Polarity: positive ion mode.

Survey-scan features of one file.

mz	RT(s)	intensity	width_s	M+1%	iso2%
551.493	936	3.7e1	3	-	-
512.492	936	3.7e1	4	-	-
591.527	936	3.7e1	8	-	-
652.626	936	3.3e1	4	-	-
599.371	936	3.1e1	4	-	-
616.375	936	1.8e1	3	-	-
286.901	936	1.6e1	14	-	-
522.473	937	4.8e1	4	-	-
600.514	937	3.8e1	4	-	-
223.986	937	3.4e1	14	-	-
702.637	937	2.9e1	12	-	-
631.562	937	2.8e1	4	-	-
643.561	937	2.7e1	4	-	-
583.554	937	2.3e1	6	-	-
650.611	937	5.7e1	8	-	-
638.601	937	4.9e1	4	-	-
658.578	937	4.7e1	5	-	-
574.491	937	4.2e1	4	-	-
186.984	937	3.6e1	7	-	-
659.592	937	2.3e1	4	-	-
561.488	937	2.2e1	11	-	-
468.428	937	1.4e1	5	-	-
616.535	938	5.4e1	11	-	-
662.615	938	4.5e1	11	-	-
602.532	938	4.4e1	7	-	-
593.538	938	4.0e1	6	-	-
589.514	938	3.6e1	7	-	-
656.554	938	3.5e1	5	-	-
666.626	938	3.5e1	6	-	-
558.473	938	2.9e1	4	-	-
471.321	938	1.9e1	4	-	-
596.577	938	6.0e1	8	-	-
573.375	938	2.1e1	4	-	-
507.447	938	1.7e1	4	-	-
513.498	938	1.4e1	4	-	-
241.885	938	1.3e1	3	-	-
679.644	938	1.3e1	6	-	-
664.618	939	4.8e1	7	-	-
662.621	939	4.4e1	4	-	-
546.469	939	3.4e1	7	-	-
619.559	939	3.4e1	5	-	-
568.390	939	2.8e1	3	-	-
611.600	939	2.5e1	8	-	-
670.570	939	2.3e1	7	-	-
229.137	939	1.9e1	5	-	-
185.111	939	1.1e1	3	-	-
632.575	939	5.4e1	6	-	-
646.585	939	4.9e1	4	-	-
243.878	939	4.7e1	3	-	-
630.564	939	4.5e1	4	-	-
660.599	939	4.4e1	17	-	-
165.992	939	2.6e1	5	-	-
548.488	940	6.1e1	3	-	-
623.587	940	3.5e1	3	-	-
145.962	940	3.4e1	7	-	-
506.435	940	2.7e1	8	-	-
617.531	940	2.7e1	7	-	-
698.619	940	2.1e1	5	-	-
215.123	940	1.7e1	5	-	-
487.342	940	8.1e0	5	-	-
510.474	940	5.6e1	5	54	-
186.978	940	3.8e1	4	-	-
651.619	940	3.3e1	10	-	-
556.546	940	3.0e1	4	-	-
932.569	940	2.8e1	2	-	-
573.485	940	2.8e1	2	-	-
700.616	940	2.5e1	6	-	-
624.600	941	5.3e1	10	-	-
338.327	941	5.0e1	9	-	-
523.475	941	2.5e1	5	-	-
103.963	941	1.7e1	7	-	-
182.192	941	1.6e1	9	-	-
453.768	941	1.4e1	5	-	-
407.308	941	1.4e1	4	-	-
676.623	941	4.7e1	18	56	-
565.505	941	3.6e1	5	-	-
569.551	941	3.5e1	5	-	-
600.520	941	3.5e1	6	-	-
672.603	941	3.2e1	4	-	-
597.568	941	2.9e1	18	-	-
115.972	941	2.6e1	7	-	-
643.563	941	2.3e1	4	-	-
527.496	941	2.0e1	3	-	-
102.134	941	1.4e1	4	-	-
110.024	941	1.3e1	5	-	-
100.960	941	1.3e1	6	-	-
406.312	942	5.5e1	10	-	-
542.525	942	3.0e1	5	-	-
533.443	942	2.1e1	5	-	-
557.543	942	1.1e1	5	-	-
113.018	942	4.2e1	4	-	-
628.539	942	3.3e1	3	-	-
525.499	942	3.1e1	5	-	-
518.433	942	2.1e1	4	-	-
927.183	942	1.9e1	5	-	-
939.552	942	1.8e1	8	-	-
493.429	942	1.4e1	3	-	-
188.979	942	8.5e0	6	-	-
576.505	943	6.1e1	5	-	-
524.480	943	6.0e1	6	-	-
574.489	943	5.6e1	6	-	-
526.503	943	5.4e1	14	-	-
100.017	943	3.9e1	11	-	-
658.587	943	3.8e1	3	-	-
637.596	943	3.3e1	6	-	-
635.595	943	3.2e1	5	-	-
482.448	943	2.5e1	3	-	-
707.663	943	2.0e1	6	-	-
774.728	943	8.4e0	4	-	-
670.577	943	3.0e1	8	-	-
146.983	943	2.7e1	10	-	-
114.021	943	1.3e1	3	-	-
548.480	944	5.8e1	5	56	-
630.556	944	5.6e1	5	57	-
560.489	944	4.7e1	8	-	-
579.525	944	4.4e1	5	-	-
498.476	944	3.9e1	13	-	-
563.504	944	3.9e1	14	-	-
546.465	944	3.6e1	6	-	-
506.445	944	2.9e1	5	-	-
528.523	944	2.8e1	14	-	-
470.437	944	1.9e1	4	-	-
521.455	944	1.5e1	9	-	-
610.581	945	5.2e1	13	-	-
700.611	945	2.8e1	3	-	-
625.596	945	2.7e1	4	-	-
492.421	945	1.8e1	5	-	-
742.666	945	1.7e1	7	-	-
695.663	945	1.6e1	3	-	-
536.490	945	6.1e1	4	-	-
678.639	945	5.0e1	24	-	-
672.585	945	4.6e1	3	-	-
508.453	945	4.4e1	7	-	-
551.496	945	3.9e1	6	-	-
716.637	945	3.1e1	7	-	-
656.568	945	3.0e1	5	-	-
693.637	945	2.5e1	6	-	-
102.097	945	1.4e1	5	-	-
138.978	945	1.0e1	5	-	-
443.304	945	9.1e0	5	-	-
129.989	945	8.4e0	5	-	-
485.321	946	4.7e1	3	-	-
572.475	946	3.1e1	11	-	-
541.511	946	2.8e1	4	-	-
573.359	946	2.5e1	6	-	-
215.126	946	2.2e1	4	-	-
708.693	946	2.0e1	5	-	-
709.588	946	1.8e1	3	-	-
713.625	946	1.5e1	6	-	-
715.133	946	1.4e1	5	-	-
638.612	946	5.9e1	9	-	-
100.964	946	1.3e1	4	-	-
185.112	946	1.1e1	4	-	-
602.522	947	5.3e1	5	-	-
588.517	947	5.1e1	10	-	-
512.487	947	4.0e1	12	-	-
537.494	947	2.9e1	9	-	-
722.673	947	2.4e1	4	-	-
723.711	947	1.1e1	4	-	-
182.963	947	4.0e1	8	-	-
686.601	947	3.9e1	16	-	-
642.555	947	3.7e1	19	-	-
601.510	947	2.2e1	5	-	-
540.510	948	5.6e1	9	-	-
243.883	948	4.6e1	7	-	-
633.571	948	3.8e1	5	-	-
397.205	948	3.0e1	4	-	-
689.616	948	2.4e1	5	-	-
509.452	948	2.0e1	5	-	-
136.030	948	1.6e1	4	-	-
780.673	948	9.1e0	6	-	-
663.612	948	3.8e1	6	-	-
694.644	948	3.5e1	4	-	-
629.537	948	2.5e1	9	-	-
470.452	948	2.3e1	7	-	-
454.418	948	1.1e1	4	-	-
529.335	949	4.9e1	5	-	-
510.473	949	4.6e1	11	-	-
485.316	949	4.2e1	3	-	-
113.020	949	4.2e1	13	-	-
595.556	949	4.1e1	5	-	-
782.516	949	3.9e1	5	-	-
575.494	949	3.2e1	10	-	-
494.444	949	3.2e1	5	-	-
563.497	949	3.1e1	3	-	-
673.608	949	2.8e1	3	-	-
690.631	949	4.5e1	20	-	-
782.506	949	4.0e1	7	-	-
635.581	949	3.9e1	8	-	-
496.461	949	3.5e1	5	-	-
653.610	949	2.4e1	7	-	-
101.017	949	2.2e1	5	-	-
165.993	949	2.0e1	4	-	-
540.519	950	5.7e1	8	-	-
660.596	950	5.2e1	13	-	-
569.538	950	3.4e1	3	-	-
689.634	950	2.3e1	6	-	-
731.657	950	1.6e1	4	-	-
456.424	950	1.0e1	3	-	-
140.997	950	5.3e1	3	-	-
